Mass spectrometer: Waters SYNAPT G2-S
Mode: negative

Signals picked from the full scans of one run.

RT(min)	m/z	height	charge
1.37	168.077	3.6e2	-
1.37	258.006	3.2e2	-
1.37	266.026	3.0e2	-
1.37	365.069	2.8e2	-
1.45	202.017	1.0e3	-
1.45	289.055	1.0e3	-
1.45	280.027	8.2e2	-
1.45	286.984	6.8e2	-
1.45	250.038	6.0e2	-
1.45	202.965	2.9e2	-
1.45	165.021	2.5e2	-
1.51	245.093	8.8e2	-
1.51	135.031	8.2e2	-
1.51	212.053	7.2e2	-
1.51	130.966	6.5e2	-
1.51	232.998	5.0e2	-
1.51	259.082	5.0e2	-
1.51	254.926	3.4e2	-
1.51	146.939	3.3e2	-
1.57	210.038	7.4e2	-
1.57	229.068	6.4e2	-
1.57	164.926	3.5e2	-
1.57	112.985	3.3e2	-
1.57	116.929	2.1e2	-
1.64	145.931	9.8e2	-
1.64	122.024	6.9e2	-
1.64	369.043	3.8e2	-
1.64	155.034	3.1e2	-
1.70	298.041	9.0e2	-
1.70	154.050	5.8e2	-
1.70	348.948	4.3e2	-
1.78	289.055	1.0e3	-
1.84	173.045	1.0e3	-
1.84	294.062	7.9e2	-
1.84	259.986	5.7e2	-
1.84	213.039	5.4e2	-
1.84	184.062	3.8e2	-
1.92	445.097	9.7e2	-
1.98	233.102	7.2e2	-
1.98	431.118	6.1e2	-
1.98	445.134	6.0e2	-
1.98	147.031	4.6e2	-
2.04	380.162	8.2e2	-
2.04	262.074	6.1e2	-
2.12	201.076	6.2e2	-
2.18	441.137	8.7e2	-
2.18	443.153	7.9e2	-
2.18	183.066	6.5e2	-
2.18	345.118	5.4e2	-
2.32	253.071	5.7e2	-
2.40	320.117	7.2e2	-
2.46	299.022	9.4e2	-
2.46	301.038	9.2e2	-
2.46	303.053	7.9e2	-
2.51	219.065	1.0e3	-
2.51	235.060	8.2e2	-
2.51	153.092	6.2e2	-
2.59	341.031	8.2e2	-
2.59	389.143	7.1e2	-
2.59	139.076	3.5e2	-
2.65	205.051	1.0e3	-
2.65	127.077	1.0e3	-
2.65	245.140	7.0e2	-
2.65	261.075	4.6e2	-
2.73	331.102	9.5e2	-
2.73	308.116	9.1e2	-
2.73	467.153	4.4e2	-
2.79	223.097	5.6e2	-
2.87	325.092	4.5e2	-
2.93	254.995	1.0e3	-
2.99	381.118	9.3e2	-
2.99	256.118	5.2e2	-
2.99	301.071	5.2e2	-
2.99	405.081	4.8e2	-
2.99	121.029	3.2e2	-
3.07	421.113	6.6e2	-
3.07	477.101	4.3e2	-
3.12	299.022	1.0e3	-
3.12	285.007	8.3e2	-
3.12	301.164	7.7e2	-
3.12	385.146	6.0e2	-
3.12	515.209	4.4e2	-
3.12	251.090	4.1e2	-
3.12	455.154	3.8e2	-
3.12	423.126	3.6e2	-
3.12	285.034	3.3e2	-
3.20	147.046	9.1e2	-
3.20	221.080	6.1e2	-
3.20	449.105	4.8e2	-
3.20	335.132	4.8e2	-
3.20	409.150	4.4e2	-
3.20	197.119	3.2e2	-
3.26	299.160	1.0e3	-
3.26	265.106	9.8e2	-
3.26	427.159	7.2e2	-
3.26	181.051	4.4e2	-
3.34	469.130	3.8e2	-
3.34	246.038	3.4e2	-
3.34	327.108	2.1e2	-
3.40	391.101	1.0e3	-
3.40	285.133	9.9e2	-
3.40	291.086	5.7e2	-
3.40	102.957	3.2e2	-
3.40	281.102	2.2e2	-
3.46	479.113	9.4e2	-
3.46	497.115	2.8e2	-
3.46	435.127	2.6e2	-
3.46	207.933	1.9e2	-
3.54	430.215	1.0e3	-
3.54	471.183	8.9e2	-
3.54	497.198	6.6e2	-
3.54	318.138	3.6e2	-
3.54	158.979	3.5e2	-
3.54	311.021	3.1e2	-
3.54	317.124	3.0e2	-
3.59	331.121	6.6e2	-
3.59	291.123	2.2e2	-
3.67	455.188	8.1e2	-
3.67	411.201	6.8e2	-
3.67	285.170	6.1e2	-
3.67	407.190	5.9e2	-
3.67	281.139	3.6e2	-
3.67	384.936	2.3e2	-
3.67	403.231	2.1e2	-
3.73	513.169	5.0e2	-
3.73	186.930	3.8e2	-
3.73	151.076	2.6e2	-
3.73	405.081	1.8e2	-
3.81	271.155	8.8e2	-
3.81	403.100	8.6e2	-
3.81	181.051	3.5e2	-
3.81	313.165	3.4e2	-
3.81	317.878	3.3e2	-
3.81	365.089	2.4e2	-
3.87	229.144	1.0e3	-
3.87	448.226	6.1e2	-
3.87	261.007	4.8e2	-
3.87	277.106	3.3e2	-
3.87	487.124	2.7e2	-
3.92	201.022	9.9e2	-
3.92	497.106	8.7e2	-
3.92	495.112	6.5e2	-
3.92	311.148	4.4e2	-
3.92	387.075	2.2e2	-
4.00	201.113	9.3e2	-
4.00	335.134	7.0e2	-
4.00	403.122	5.5e2	-
4.00	217.087	2.7e2	-
4.00	283.082	1.9e2	-
4.06	163.040	4.0e2	-
4.14	249.076	4.9e2	-
4.14	180.914	2.3e2	-
4.20	387.200	7.9e2	-
4.20	101.941	7.5e2	-
4.20	316.948	6.8e2	-
4.20	164.927	2.8e2	-
4.20	499.177	2.8e2	-
4.28	399.127	1.0e3	-
4.28	131.035	9.4e2	-
4.28	375.165	9.4e2	-
4.28	451.068	5.7e2	-
4.28	157.013	5.5e2	-
4.28	387.108	4.5e2	-
4.34	539.246	8.5e2	1
4.34	413.214	4.4e2	-
4.34	471.146	3.7e2	-
4.34	461.197	3.4e2	-
4.34	123.082	1.9e2	-
4.39	569.083	5.9e2	-
4.39	133.014	4.7e2	-
4.39	132.868	2.3e2	-
4.47	479.188	3.6e2	-
4.47	304.913	3.4e2	-
4.53	453.170	7.6e2	-
4.53	285.079	6.9e2	-
4.53	407.136	5.0e2	-
4.61	341.034	2.9e2	-
4.61	261.076	1.8e2	-
4.67	395.097	4.2e2	-
4.67	262.112	3.8e2	-
4.67	387.162	3.2e2	-
4.67	345.115	3.1e2	-
4.67	428.200	2.2e2	-
4.75	443.131	9.6e2	-
4.80	273.171	6.8e2	-
4.80	455.159	4.2e2	-
4.80	285.171	3.3e2	-
5.00	393.238	9.9e2	-
5.00	565.085	9.6e2	-
5.00	183.103	6.9e2	-
5.00	405.109	6.6e2	-
5.00	475.198	4.3e2	-
5.00	200.130	2.5e2	-
5.08	283.119	1.0e3	-
5.08	225.114	6.9e2	-
5.08	395.131	1.6e2	-
5.13	427.189	6.7e2	-
5.13	381.117	5.3e2	-
5.13	243.880	3.0e2	-
5.13	212.001	1.9e2	-
5.13	102.972	1.6e2	-
5.13	415.197	1.5e2	-
5.21	389.143	6.9e2	-
5.21	378.918	4.3e2	-
5.21	447.184	3.2e2	-
5.21	190.926	2.6e2	-
5.21	452.920	2.6e2	-
5.21	394.889	2.4e2	-
5.21	365.882	1.3e2	-
5.27	583.044	9.5e2	-
5.27	205.087	3.2e2	-
5.27	501.193	2.9e2	-
5.27	429.191	2.2e2	-
5.27	371.899	1.5e2	-
5.33	195.913	5.0e2	-
5.41	239.903	9.9e2	-
5.41	465.136	8.1e2	-
5.41	316.947	7.8e2	-
5.41	384.934	5.4e2	-
5.41	391.104	5.2e2	-
5.41	412.136	2.7e2	-
5.41	253.105	2.6e2	-
5.41	102.949	2.3e2	-
5.41	468.894	2.2e2	-
5.46	180.973	6.7e2	-
5.46	254.915	2.5e2	-
5.54	242.943	8.4e2	-
5.54	181.087	3.9e2	-
5.54	102.957	3.7e2	-
5.54	310.930	3.6e2	-
5.54	289.067	3.2e2	-
5.54	431.222	2.6e2	-
5.60	146.961	9.2e2	-
5.60	469.168	5.0e2	-
5.60	523.217	3.9e2	-
5.60	134.865	3.6e2	-
5.60	238.931	2.5e2	-
5.60	158.978	2.3e2	-
5.68	289.885	4.7e2	-
5.68	134.061	2.1e2	-
5.74	308.096	2.2e2	-
5.79	383.133	7.9e2	-
5.79	499.177	3.3e2	-
5.79	190.929	2.7e2	-
5.87	451.157	1.0e3	-
5.87	375.165	7.2e2	-
5.87	481.129	4.8e2	-
5.87	317.880	3.7e2	-
5.87	207.102	3.2e2	-
5.87	157.014	2.1e2	-
5.93	295.155	8.6e2	-
5.93	453.137	6.5e2	-
5.93	423.128	5.9e2	-
5.93	476.218	4.5e2	-
6.01	419.133	9.8e2	-
6.01	471.186	7.5e2	-
6.01	435.221	6.7e2	-
6.01	309.133	5.9e2	-
6.01	391.160	4.5e2	-
6.07	285.135	5.9e2	-
6.07	425.147	4.7e2	-
6.07	497.162	2.0e2	-
6.15	479.152	6.6e2	-
6.15	297.132	3.9e2	-
6.21	315.181	7.9e2	-
6.21	360.184	7.7e2	-
6.21	245.080	7.1e2	-
6.21	283.156	6.2e2	-
6.21	287.186	2.5e2	-
6.35	513.268	8.6e2	-
6.35	473.200	8.4e2	-
6.35	257.175	7.0e2	-
6.35	362.162	4.8e2	-
6.41	503.247	1.0e3	-
6.41	405.175	1.0e3	-
6.41	299.185	9.2e2	-
6.41	495.187	9.1e2	-
6.41	525.232	8.2e2	-
6.41	371.171	8.2e2	-
6.41	359.169	7.8e2	-
6.41	298.112	7.3e2	-
6.41	487.216	5.3e2	-
6.41	399.201	3.6e2	-
6.49	428.205	8.3e2	-
6.49	491.210	7.6e2	-
6.49	480.225	6.4e2	-
6.49	209.118	5.5e2	-
6.49	459.186	4.2e2	-
6.54	162.023	9.8e2	-
6.54	417.175	8.3e2	-
6.54	259.155	7.8e2	-
6.54	469.204	5.9e2	-
6.54	348.186	4.6e2	-
6.54	533.298	3.9e2	-
6.62	471.221	8.6e2	-
6.62	475.250	5.4e2	-
6.62	373.184	3.3e2	-
6.68	181.123	9.9e2	-
6.68	451.193	6.3e2	-
6.68	481.166	6.1e2	-
6.68	353.197	6.0e2	-
6.68	469.168	5.4e2	-
6.68	343.212	5.2e2	-
6.74	405.211	9.9e2	-
6.74	337.076	9.7e2	-
6.74	623.340	7.3e2	-
6.74	465.211	6.5e2	-
6.74	501.267	5.4e2	-
6.74	151.923	5.2e2	-
6.74	239.165	3.7e2	-
6.74	323.148	3.7e2	-
6.74	327.216	3.2e2	-
6.82	211.133	1.0e3	-
6.82	445.205	8.3e2	-
6.82	369.228	3.9e2	-
6.82	307.153	3.5e2	-
6.88	485.236	7.5e2	-
6.88	263.127	5.6e2	-
6.88	501.305	4.8e2	-
6.88	503.285	4.5e2	-
6.88	427.232	3.8e2	-
6.96	432.230	4.4e2	-
6.96	239.128	4.4e2	-
6.96	323.186	3.9e2	-
7.02	443.262	7.6e2	-
7.02	499.253	7.3e2	-
7.02	351.218	5.0e2	-
7.02	457.241	4.5e2	-
7.02	309.170	4.3e2	-
7.02	237.149	3.3e2	-
7.10	493.242	9.8e2	-
7.10	513.303	6.3e2	-
7.10	341.196	5.8e2	-
7.10	232.058	5.5e2	-
7.10	553.267	3.1e2	-
7.16	463.253	9.5e2	-
7.16	241.144	7.8e2	-
7.16	433.242	7.4e2	-
7.16	539.283	6.0e2	-
7.16	232.061	5.0e2	-
7.16	151.924	3.4e2	-
7.22	510.247	9.8e2	-
7.22	353.232	9.5e2	-
7.22	281.620	6.7e2	-
7.22	487.289	2.4e2	-
7.30	503.322	7.1e2	-
7.30	469.243	6.9e2	-
7.30	489.302	4.2e2	-
7.30	444.229	3.4e2	-
7.30	584.231	3.3e2	-
7.30	527.282	2.3e2	-
7.30	253.180	2.2e2	-
7.35	333.191	6.4e2	-
7.35	447.258	6.0e2	-
7.35	481.279	5.4e2	-
7.35	431.263	4.7e2	-
7.35	531.315	3.4e2	-
7.35	443.268	2.5e2	-
7.35	327.218	2.4e2	-
7.43	255.160	7.9e2	-
7.43	245.067	7.1e2	2
7.43	242.943	4.4e2	-
7.43	445.280	4.3e2	-
7.43	459.257	3.9e2	-
7.43	277.144	3.6e2	-
7.43	310.931	3.1e2	-
7.49	209.155	8.7e2	-
7.49	489.211	7.1e2	-
7.49	225.069	3.7e2	-
7.49	239.084	3.1e2	-
7.49	471.295	2.6e2	-
7.49	164.927	2.0e2	-
7.57	495.258	8.9e2	-
7.57	371.205	5.1e2	-
7.57	359.206	2.6e2	-
7.57	361.185	2.4e2	-
7.57	531.277	2.0e2	-
7.63	381.227	9.0e2	-
7.63	469.280	4.2e2	-
7.63	515.320	1.6e2	-
7.69	393.190	6.3e2	-
7.69	473.272	4.1e2	-
7.69	351.162	4.0e2	-
7.69	351.184	3.1e2	-
7.76	409.186	6.2e2	-
7.76	328.180	3.2e2	-
7.82	483.296	5.8e2	-
7.82	183.013	3.8e2	-
7.82	361.221	3.3e2	-
7.82	306.919	2.9e2	-
7.82	165.979	2.1e2	-
7.82	604.870	1.9e2	-
7.90	393.171	9.0e2	-
7.90	725.390	4.8e2	-
7.90	225.060	4.6e2	-
7.90	339.197	2.7e2	-
7.90	452.922	2.3e2	-
7.90	513.303	2.0e2	-
7.96	465.210	8.6e2	-
7.96	194.924	2.7e2	-
